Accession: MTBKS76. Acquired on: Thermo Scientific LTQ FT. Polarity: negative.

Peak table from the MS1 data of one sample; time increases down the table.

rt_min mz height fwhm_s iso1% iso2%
24.60 647.141 1.6e4 15 35 29
24.60 403.162 1.6e4 15 18 -
24.60 641.175 1.6e4 15 32 -
24.60 413.150 6.1e3 15 - -
24.60 663.157 5.9e3 13 33 -
24.60 960.276 5.6e3 15 53 -
24.64 443.082 5.8e3 17 - -
24.67 662.118 2.8e4 12 30 5
24.67 329.088 2.4e4 19 16 -
24.67 475.126 1.5e4 12 21 -
24.67 375.094 9.8e3 21 15 -
24.71 662.180 1.9e4 13 57 -
24.71 741.191 5.8e3 12 32 -
24.78 839.230 3.8e4 16 39 -
24.78 461.168 6.0e3 13 - -
24.78 419.122 5.2e3 13 - -
24.82 775.834 7.4e3 11 62 -
24.82 419.110 7.2e3 13 - -
24.82 451.220 5.1e3 11 - -
24.85 841.209 3.9e4 12 39 11
24.85 909.198 5.0e3 12 - -
24.89 349.106 5.0e3 101 - -
24.93 579.231 2.9e4 14 24 5
24.93 473.204 8.0e3 16 23 -
24.93 535.241 4.8e3 14 26 -
24.97 1110.541 1.0e4 11 57 -
24.97 681.168 8.3e3 14 29 -
24.97 639.159 5.8e3 42 - -
24.97 647.219 4.7e3 14 - -
25.00 759.820 2.1e4 13 74 -
25.00 862.209 6.4e3 11 44 -
25.04 431.193 3.7e4 16 18 -
25.04 743.292 6.0e3 13 48 -
25.04 499.181 5.4e3 16 26 -
25.08 845.241 1.9e4 13 39 12
25.12 775.834 9.0e3 11 74 -
25.16 771.202 3.2e4 13 36 -
25.16 220.959 1.9e4 255 - -
25.16 817.209 1.5e4 13 38 -
25.16 445.170 1.1e4 15 20 -
25.16 551.148 8.7e3 17 23 63
25.16 859.220 5.7e3 15 34 -
25.16 919.308 5.7e3 13 46 -
25.16 680.287 5.2e3 15 34 -
25.16 715.341 4.7e3 18 53 -
25.19 739.822 1.2e4 10 73 -
25.23 887.252 6.3e3 12 50 -
25.23 625.144 5.3e3 15 - -
25.23 695.150 5.2e3 12 - -
25.26 1314.603 2.1e4 10 60 26
25.26 662.180 1.6e4 31 72 -
25.26 1155.313 9.8e3 12 55 -
25.26 679.800 7.2e3 10 51 -
25.29 759.820 2.8e4 10 59 -
25.29 619.227 5.9e3 14 - -
25.32 826.203 1.7e4 37 44 10
25.32 609.148 9.5e3 17 37 -
25.36 218.962 2.9e4 917 - -
25.36 611.164 2.8e4 16 27 6
25.36 505.267 5.6e3 21 - -
25.39 640.265 9.8e3 13 37 -
25.39 447.094 5.9e3 47 - -
25.42 1095.290 8.2e3 11 52 -
25.42 1049.286 6.6e3 13 37 29
25.45 964.165 6.1e3 29 56 -
25.45 1125.301 5.5e3 11 - -
25.45 1091.310 5.3e3 27 41 -
25.48 809.180 2.9e4 34 35 -
25.48 411.094 5.4e3 19 - -
25.48 917.156 5.4e3 30 - -
25.51 714.821 3.9e4 11 65 -
25.51 847.810 2.8e4 11 83 -
25.51 737.824 2.7e4 11 75 -
25.51 777.169 2.5e4 34 39 31
25.51 755.813 2.1e4 11 80 -
25.51 828.815 1.0e4 11 71 -
25.51 1085.922 9.9e3 11 137 -
25.51 719.243 8.6e3 51 - -
25.51 912.381 7.9e3 9 92 -
25.51 782.840 7.7e3 11 67 -
25.51 825.808 7.7e3 11 80 -
25.51 1109.307 7.2e3 11 41 -
25.51 882.306 6.1e3 11 108 -
25.54 694.805 1.1e4 11 77 -
25.54 1090.305 6.8e3 36 - -
25.54 873.302 6.7e3 21 43 -
25.54 207.060 5.7e3 231 - -
25.54 813.125 5.4e3 13 - -
25.54 790.310 4.8e3 9 - -
25.57 593.153 3.6e4 13 29 -
25.57 1344.616 2.4e4 11 66 28
25.57 593.211 2.2e4 15 27 -
25.57 961.163 2.1e4 33 37 -
25.57 707.147 1.0e4 13 43 -
25.57 871.151 6.1e3 31 43 -
25.57 509.225 5.7e3 16 - -
25.57 821.118 5.0e3 36 - -
25.60 935.251 5.8e3 9 44 -
25.63 744.199 1.7e4 36 19 -
25.69 963.161 1.3e4 34 - -
